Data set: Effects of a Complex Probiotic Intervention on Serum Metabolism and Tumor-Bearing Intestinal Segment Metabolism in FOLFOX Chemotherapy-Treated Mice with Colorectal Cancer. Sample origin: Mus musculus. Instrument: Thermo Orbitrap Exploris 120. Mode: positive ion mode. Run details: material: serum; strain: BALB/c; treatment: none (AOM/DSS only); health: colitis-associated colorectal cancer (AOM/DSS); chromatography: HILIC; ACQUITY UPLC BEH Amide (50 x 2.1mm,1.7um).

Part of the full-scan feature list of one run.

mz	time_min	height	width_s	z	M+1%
533.121	3.73	2.6e5	4	-	-
172.133	3.73	2.0e5	6	-	-
98.975	3.73	1.2e5	10	-	-
205.086	3.73	1.1e5	34	-	-
570.458	3.73	1.0e5	25	-	-
658.510	3.73	8.3e4	6	-	-
92.037	3.73	8.1e4	68	-	-
171.076	3.73	6.5e4	22	-	-
155.118	3.73	5.6e4	15	-	-
705.245	3.75	2.9e6	3	-	-
336.087	3.75	2.8e6	3	1	14
384.065	3.75	1.9e6	3	-	-
622.172	3.75	1.9e6	3	1	28
386.120	3.75	1.7e6	3	1	15
125.000	3.75	1.6e6	3	-	-
283.110	3.75	1.0e6	3	-	-
240.099	3.75	6.9e5	3	-	-
403.135	3.75	6.0e5	3	-	-
426.112	3.75	5.8e5	3	-	-
124.997	3.75	5.0e5	3	-	-
86.095	3.75	4.3e5	3	-	-
385.124	3.75	4.3e5	3	-	-
344.073	3.75	4.0e5	4	-	-
86.097	3.75	4.0e5	22	-	-
71.072	3.75	3.7e5	3	-	-
98.985	3.75	3.5e5	3	-	-
198.974	3.75	2.4e5	3	-	-
71.073	3.75	2.0e5	3	-	-
302.073	3.75	1.9e5	3	-	-
614.484	3.75	1.8e5	3	-	-
70.023	3.75	1.4e5	3	-	-
526.432	3.75	1.1e5	6	-	-
482.406	3.75	1.1e5	5	-	-
170.096	3.75	9.8e4	4	-	-
142.035	3.75	9.4e4	40	-	-
404.130	3.76	2.5e6	3	1	15
483.186	3.76	1.9e6	3	-	-
521.143	3.76	1.4e6	3	-	-
501.197	3.76	8.1e5	3	-	-
539.154	3.76	7.6e5	3	-	-
383.069	3.76	5.0e5	3	-	-
440.061	3.76	4.3e5	3	-	-
420.100	3.76	4.0e5	2	-	-
368.109	3.76	3.6e5	3	-	-
673.220	3.76	3.4e5	3	-	-
98.982	3.76	2.9e5	3	-	-
225.100	3.76	2.6e5	4	-	-
464.117	3.76	2.1e5	5	-	-
244.095	3.76	2.0e5	3	-	-
236.993	3.76	1.9e5	3	-	-
400.116	3.76	1.4e5	4	-	-
616.227	3.76	1.3e5	3	-	-
208.181	3.76	1.3e5	10	-	-
167.010	3.76	1.3e5	3	-	-
318.076	3.76	1.3e5	4	-	-
425.116	3.76	1.2e5	3	-	-
225.197	3.76	1.0e5	7	-	-
686.203	3.76	9.7e4	6	-	-
540.447	3.76	9.0e4	11	-	-
199.999	3.76	8.7e4	12	-	-
266.076	3.77	1.1e6	4	-	-
189.123	3.77	9.4e5	3	-	-
473.142	3.77	9.2e5	3	-	-
188.992	3.77	6.0e5	4	-	-
365.069	3.77	4.7e5	5	-	-
282.050	3.77	4.1e5	4	-	-
400.196	3.77	3.5e5	4	-	-
360.125	3.77	3.3e5	5	-	-
434.128	3.77	1.8e5	4	-	-
342.114	3.77	1.3e5	4	-	-
407.117	3.77	1.2e5	4	-	-
527.146	3.77	1.0e5	3	-	-
584.473	3.77	9.6e4	6	-	-
416.117	3.78	4.7e5	5	-	-
190.119	3.78	2.0e5	19	-	-
184.980	3.78	1.7e5	3	-	-
217.155	3.78	1.4e5	3	-	-
160.097	3.78	1.0e5	12	-	-
253.015	3.78	9.5e4	5	-	-
346.186	3.78	8.0e4	3	-	-
188.103	3.78	7.2e4	5	-	-
85.048	3.78	7.1e4	10	-	-
506.278	3.78	5.9e4	116	-	-
169.058	3.79	2.2e6	8	1	7
302.160	3.79	7.0e5	3	-	-
185.032	3.79	5.1e5	9	-	-
140.002	3.79	4.0e5	40	-	-
146.981	3.79	2.7e5	73	-	-
147.084	3.79	2.1e5	7	-	-
116.082	3.79	9.9e4	8	-	-
429.211	3.79	9.8e4	19	-	-
125.082	3.79	9.5e4	9	-	-
130.055	3.79	8.4e4	6	-	-
96.056	3.79	8.4e4	20	-	-
132.054	3.79	8.1e4	5	-	-
198.124	3.79	8.1e4	100	-	-
190.098	3.79	7.6e4	20	-	-
143.093	3.79	7.2e4	6	-	-
173.103	3.79	7.2e4	14	-	-
276.018	3.79	7.0e4	5	-	-
207.014	3.79	6.7e4	10	-	-
124.024	3.79	5.1e4	85	-	-
248.113	3.81	2.9e6	3	-	-
74.096	3.81	8.7e5	80	-	-
216.063	3.81	6.9e5	3	-	-
225.207	3.81	4.7e5	61	-	-
106.050	3.81	4.4e5	16	-	-
133.061	3.81	4.2e5	15	-	-
238.045	3.81	2.7e5	2	-	-
151.048	3.81	2.6e5	8	-	-
176.093	3.81	2.5e5	2	-	-
113.082	3.81	2.3e5	27	-	-
172.083	3.81	2.2e5	4	-	-
260.027	3.81	2.1e5	2	-	-
430.162	3.81	1.8e5	19	1	24
87.055	3.81	1.5e5	59	-	-
147.069	3.81	1.5e5	10	-	-
141.077	3.81	1.1e5	20	-	-
129.066	3.81	1.0e5	18	-	-
139.062	3.81	1.0e5	36	-	-
85.132	3.81	9.5e4	15	-	-
188.082	3.81	9.2e4	8	-	-
91.050	3.81	8.7e4	20	-	-
165.066	3.81	6.8e4	21	-	-
265.116	3.81	6.8e4	19	-	-
211.144	3.81	6.6e4	5	-	-
114.077	3.81	6.3e4	19	-	-
141.066	3.81	6.0e4	53	-	-
167.022	3.81	5.2e4	8	-	-
103.050	3.81	4.9e4	7	-	-
103.087	3.81	4.8e4	96	-	-
224.128	3.81	4.8e4	87	-	-
80.050	3.81	4.7e4	49	-	-
332.171	3.82	3.6e5	3	-	-
375.099	3.82	1.5e5	19	-	-
147.070	3.82	1.5e5	10	-	-
365.106	3.82	1.1e5	5	-	-
215.139	3.82	8.5e4	3	-	-
159.088	3.82	8.1e4	19	-	-
477.170	3.82	7.9e4	4	-	-
199.001	3.82	6.1e4	44	-	-
198.112	3.82	6.0e4	4	-	-
233.915	3.82	5.1e4	41	-	-
359.125	3.83	4.2e5	20	-	-
388.118	3.83	1.2e5	5	-	-
288.087	3.83	1.2e5	19	-	-
459.288	3.83	1.1e5	5	2	43
177.025	3.83	6.4e4	16	-	-
199.082	3.83	5.3e4	7	-	-
315.087	3.83	5.1e4	17	-	-
208.156	3.83	4.6e4	19	-	-
220.067	3.85	4.9e5	7	-	-
288.144	3.85	4.3e5	3	-	-
288.228	3.85	6.4e4	4	-	-
158.093	3.85	4.9e4	11	-	-
159.077	3.86	2.8e6	8	1	7
113.071	3.86	2.1e5	11	-	-
236.041	3.86	8.9e4	9	-	-
177.100	3.86	7.2e4	7	-	-
446.136	3.86	6.7e4	12	-	-
181.058	3.86	6.2e4	6	-	-
158.165	3.86	6.0e4	20	-	-
127.098	3.86	5.0e4	46	-	-
305.045	3.86	4.8e4	12	-	-
175.119	3.87	2.9e6	20	-	-
214.059	3.87	1.3e6	7	1	6
383.204	3.87	4.1e5	6	1	17
115.087	3.87	1.9e5	21	-	-
388.071	3.87	6.7e4	4	-	-
229.129	3.87	5.6e4	9	-	-
276.144	3.89	2.7e6	3	-	-
148.061	3.89	1.9e6	5	1	6
175.072	3.89	1.6e6	3	1	6
357.213	3.89	5.6e5	4	1	16
309.129	3.89	4.7e5	5	1	15
136.064	3.89	3.7e5	4	-	-
89.055	3.89	2.0e5	4	-	-
331.111	3.89	1.5e5	5	1	21
198.038	3.89	1.4e5	4	-	-
220.020	3.89	1.4e5	6	-	-
107.066	3.89	1.3e5	4	-	-
225.121	3.89	1.2e5	10	-	-
189.135	3.89	9.4e4	19	-	-
192.025	3.89	8.6e4	4	-	-
153.071	3.89	6.9e4	4	-	-
134.081	3.89	6.5e4	7	-	-
366.089	3.89	6.1e4	3	-	-
178.058	3.89	5.9e4	17	-	-
203.139	3.90	5.1e5	13	1	10
334.186	3.91	5.5e5	3	-	-
176.067	3.91	3.1e5	2	-	-
218.125	3.91	1.2e5	3	-	-
156.102	3.93	5.6e5	4	-	-
184.073	3.94	6.1e5	3	-	-
256.095	3.94	5.5e5	5	1	15
278.077	3.94	3.1e5	4	-	-
266.160	3.94	1.2e5	4	-	-
294.051	3.94	1.0e5	4	-	-
220.118	3.94	9.7e4	3	-	-
850.066	3.94	9.1e4	3	-	-
233.113	3.94	5.9e4	6	-	-
241.155	3.94	5.3e4	13	-	-
260.172	3.95	1.0e5	6	-	-
262.982	3.95	5.9e4	19	-	-
310.235	3.95	5.3e4	18	-	-
302.104	3.95	4.7e4	19	-	-
306.155	3.97	7.1e5	3	-	-
219.098	3.97	2.8e5	5	-	-
137.107	3.97	1.2e5	20	-	-
162.076	3.98	2.3e5	103	-	-
468.293	3.98	1.3e5	4	-	-
189.160	4.00	1.9e5	37	-	-
263.112	4.00	1.2e5	3	-	-
197.140	4.00	1.1e5	20	-	-
121.069	4.00	1.1e5	4	-	-
261.145	4.01	2.2e6	3	-	-
213.124	4.01	1.9e5	8	-	-
308.091	4.01	1.4e5	3	-	-
245.113	4.01	1.4e5	3	-	-
107.967	4.01	1.0e5	19	-	-
268.141	4.01	6.5e4	4	-	-
212.103	4.01	5.7e4	3	-	-
317.146	4.01	4.6e4	9	-	-
314.124	4.03	6.8e5	5	1	15
246.145	4.03	3.3e5	3	-	-
286.140	4.03	1.7e5	4	-	-
246.156	4.03	5.6e4	4	-	-
207.098	4.04	2.9e5	6	-	-
281.048	4.04	1.5e5	19	-	-
203.150	4.04	1.3e5	37	-	-
103.123	4.04	6.9e4	18	-	-
227.114	4.05	5.5e5	4	-	-
266.173	4.05	1.2e5	19	-	-
210.087	4.05	6.7e4	3	-	-
316.188	4.05	6.4e4	17	-	-
144.928	4.07	1.2e5	19	-	-
301.141	4.07	1.1e5	19	-	-
245.125	4.07	1.0e5	5	-	-
289.072	4.07	6.5e4	19	-	-
252.157	4.07	6.4e4	19	-	-
229.118	4.08	1.7e6	4	1	12
122.081	4.08	6.8e5	16	-	-
133.097	4.08	5.7e5	20	-	-
275.135	4.08	1.1e5	3	-	-
89.107	4.08	4.7e4	19	-	-
128.071	4.10	2.5e6	17	-	-
110.071	4.10	2.2e5	17	-	-
205.082	4.11	1.1e6	6	1	8
332.156	4.11	3.1e5	3	-	-
249.108	4.11	1.6e5	10	-	-
295.096	4.11	1.3e5	5	-	-
188.055	4.11	1.2e5	6	-	-
231.098	4.11	9.5e4	8	-	-
303.130	4.11	6.2e4	4	-	-
188.092	4.11	4.5e4	41	-	-
142.939	4.12	7.3e5	6	-	-
144.982	4.12	6.0e5	73	-	-
276.196	4.12	5.0e5	5	1	18
133.061	4.12	4.5e5	6	-	-
137.983	4.12	3.7e5	2	-	-
310.176	4.12	2.5e5	5	-	-
134.045	4.12	1.9e5	6	-	-
338.342	4.12	1.8e5	5	1	28
220.916	4.12	1.4e5	4	-	-
277.180	4.12	1.1e5	2	-	-
240.906	4.12	9.5e4	5	-	-
218.975	4.12	8.2e4	4	-	-
88.039	4.12	7.9e4	8	-	-
340.865	4.12	7.5e4	5	-	-
89.055	4.12	5.2e4	5	-	-
121.966	4.12	5.0e4	51	-	-
100.039	4.12	4.6e4	14	-	-
288.253	4.14	2.6e5	6	-	-
158.913	4.14	1.8e5	5	-	-
226.180	4.14	1.3e5	87	-	-
212.165	4.14	7.7e4	90	-	-
234.185	4.14	6.6e4	5	-	-
191.066	4.14	6.5e4	5	-	-
82.065	4.14	6.4e4	24	-	-
215.081	4.14	4.6e4	5	-	-
128.071	4.15	2.4e6	14	1	7
333.140	4.15	1.2e6	3	-	-
226.084	4.15	6.1e5	5	1	7
262.888	4.15	5.4e5	5	-	-
278.862	4.15	3.0e5	5	-	-
382.837	4.15	2.8e5	5	-	-
398.812	4.15	2.3e5	5	-	-
144.066	4.15	2.1e5	46	-	-
242.079	4.15	1.7e5	5	-	-
262.103	4.15	1.4e5	4	-	-
244.191	4.15	1.1e5	92	-	-
213.066	4.15	1.0e5	42	-	-
518.761	4.15	9.5e4	5	-	-
213.087	4.15	9.5e4	3	-	-
502.787	4.15	8.0e4	5	-	-
414.786	4.15	7.2e4	5	-	-
202.071	4.15	6.8e4	5	-	-
230.175	4.15	6.7e4	81	-	-
264.884	4.15	4.6e4	5	-	-
524.371	4.15	4.5e4	8	-	-
84.044	4.16	1.3e6	5	1	4
309.129	4.16	6.7e5	4	1	15
154.074	4.16	6.5e5	8	-	-
235.092	4.16	5.5e5	4	-	-
148.061	4.16	4.8e5	11	-	-
132.066	4.16	3.2e5	8	-	-
298.101	4.16	2.6e5	5	-	-
259.093	4.16	2.0e5	5	-	-
336.087	4.16	1.2e5	4	-	-
166.086	4.16	1.2e5	111	-	-
148.074	4.16	1.2e5	8	-	-
166.054	4.16	1.1e5	9	-	-
175.071	4.16	9.2e4	8	-	-
164.045	4.16	7.9e4	6	-	-
155.046	4.16	7.8e4	27	-	-
496.340	4.16	7.3e4	7	-	-
288.119	4.16	7.2e4	3	-	-
420.794	4.16	7.0e4	6	-	-
404.819	4.16	6.9e4	7	-	-
291.119	4.16	6.4e4	4	-	-
408.180	4.16	5.9e4	104	-	-
143.045	4.16	5.3e4	8	-	-
164.092	4.16	5.1e4	16	-	-
758.570	4.16	5.1e4	7	-	-
247.093	4.16	5.1e4	4	-	-
280.139	4.16	4.7e4	5	-	-
305.146	4.17	1.1e6	3	1	12
164.921	4.17	2.1e5	10	-	-
177.106	4.17	1.9e5	5	-	-
284.870	4.17	1.5e5	5	-	-
300.844	4.17	1.3e5	6	-	-
150.058	4.17	8.7e4	19	-	-
163.050	4.17	7.9e4	31	-	-
142.061	4.17	7.7e4	15	-	-
314.075	4.17	5.5e4	4	-	-
138.078	4.17	5.0e4	47	-	-
187.083	4.17	4.7e4	8	-	-
247.129	4.19	3.9e5	10	1	12
365.174	4.19	1.1e5	10	-	-
322.826	4.19	5.4e4	5	-	-
285.119	4.19	5.0e4	10	-	-
174.135	4.20	1.7e5	11	-	-
232.140	4.20	1.6e5	6	-	-
180.895	4.20	1.3e5	15	-	-
365.203	4.20	8.2e4	9	-	-
203.139	4.21	2.5e5	11	-	-
233.113	4.21	1.5e5	4	-	-
111.067	4.21	6.5e4	23	-	-
214.059	4.21	6.1e4	14	-	-
126.066	4.21	5.1e4	78	-	-
180.088	4.23	5.4e5	3	-	-
351.159	4.23	1.2e5	11	-	-
204.134	4.23	1.1e5	15	-	-
211.192	4.23	6.2e4	57	-	-
327.080	4.24	5.5e5	3	-	-
305.098	4.24	4.0e5	3	-	-
188.176	4.24	9.7e4	67	-	-
212.043	4.25	2.9e5	3	-	-
174.099	4.25	1.3e5	12	-	-
156.088	4.25	1.2e5	6	-	-
186.099	4.25	1.2e5	15	-	-
173.021	4.25	7.7e4	12	-	-
185.032	4.25	4.8e4	27	-	-
266.160	4.27	1.7e5	5	-	-
168.077	4.27	9.7e4	66	-	-
290.146	4.27	5.3e4	6	-	-
304.162	4.28	8.9e4	3	-	-
253.202	4.28	7.3e4	61	-	-
128.954	4.29	7.5e4	30	-	-
429.211	4.29	6.2e4	26	-	-
597.786	4.31	7.0e4	5	-	-
407.229	4.32	6.4e4	49	-	-
83.060	4.33	9.2e5	14	-	-
140.093	4.33	5.5e5	20	1	5
156.068	4.33	9.6e4	11	-	-
551.239	4.33	4.9e4	4	-	-
469.107	4.35	4.9e4	6	-	-
156.949	4.36	8.7e4	25	-	-
198.135	4.36	6.6e4	6	-	-
252.157	4.36	4.9e4	86	-	-
263.124	4.38	5.1e4	18	-	-
158.104	4.39	9.8e4	16	-	-
350.229	4.40	5.7e4	6	-	-
404.175	4.42	1.3e5	7	1	20
277.103	4.42	6.1e4	5	-	-
107.967	4.42	5.9e4	37	-	-
577.764	4.42	4.6e4	4	-	-
263.160	4.42	4.5e4	27	-	-
255.134	4.43	2.1e5	11	1	14
144.928	4.44	5.6e4	35	-	-
337.172	4.46	2.4e6	11	1	12
225.124	4.46	4.3e5	10	1	12
662.308	4.46	1.2e5	3	2	55
712.831	4.46	1.2e5	4	2	68
332.193	4.46	1.1e5	9	-	-
239.139	4.46	9.2e4	19	-	-
295.150	4.47	3.6e5	14	1	12
239.187	4.47	6.1e4	54	-	-
257.100	4.47	4.8e4	75	-	-
89.107	4.50	5.1e4	70	-	-
